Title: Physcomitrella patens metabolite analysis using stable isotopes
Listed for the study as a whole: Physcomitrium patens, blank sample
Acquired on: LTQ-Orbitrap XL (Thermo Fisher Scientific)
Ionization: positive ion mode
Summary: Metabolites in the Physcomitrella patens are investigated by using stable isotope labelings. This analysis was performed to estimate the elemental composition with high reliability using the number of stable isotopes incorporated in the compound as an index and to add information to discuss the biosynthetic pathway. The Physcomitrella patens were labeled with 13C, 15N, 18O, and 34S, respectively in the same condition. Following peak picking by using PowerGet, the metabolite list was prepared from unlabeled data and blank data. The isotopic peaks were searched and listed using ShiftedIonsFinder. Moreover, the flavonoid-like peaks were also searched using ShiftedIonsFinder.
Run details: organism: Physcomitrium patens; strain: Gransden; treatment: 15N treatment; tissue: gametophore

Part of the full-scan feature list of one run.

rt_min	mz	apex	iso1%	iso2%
0.26	110.020	1.3e5	-	-
0.41	171.149	1.4e5	-	-
0.52	172.956	7.7e4	-	-
0.56	199.975	2.1e5	-	-
0.56	110.020	1.2e5	-	-
0.78	113.964	8.3e4	-	-
1.01	154.119	1.0e5	-	-
1.16	113.964	6.7e4	-	-
1.31	141.959	2.1e5	-	-
1.38	171.149	1.4e5	-	-
1.57	113.964	5.8e4	-	-
1.73	154.119	1.0e5	-	-
2.04	171.149	1.5e5	-	-
2.04	154.119	1.1e5	-	-
2.33	171.149	1.3e5	-	-
2.66	171.149	1.4e5	-	-
2.74	204.027	6.0e4	-	-
2.91	154.119	1.0e5	-	-
3.12	154.119	1.1e5	-	-
3.20	158.961	1.7e5	-	-
3.33	158.003	2.0e5	-	-
3.54	158.961	1.5e5	-	-
3.54	154.119	1.1e5	-	-
3.76	158.003	1.5e5	-	-
3.80	186.956	1.7e5	-	-
4.05	208.191	2.6e4	-	-
4.10	227.035	3.4e4	-	-
4.10	230.985	3.0e4	-	-
4.27	250.051	6.1e4	-	-
4.31	233.980	2.7e4	-	-
4.31	268.061	2.6e4	-	-
4.36	279.004	4.3e4	-	-
4.49	191.954	3.8e4	-	-
4.61	158.003	1.4e5	-	-
4.65	169.026	4.3e4	-	-
4.65	141.006	3.8e4	-	-
4.68	197.041	2.1e5	6	12
4.68	282.006	1.2e5	26	27
4.68	200.973	1.1e5	-	-
4.68	129.020	1.0e5	7	-
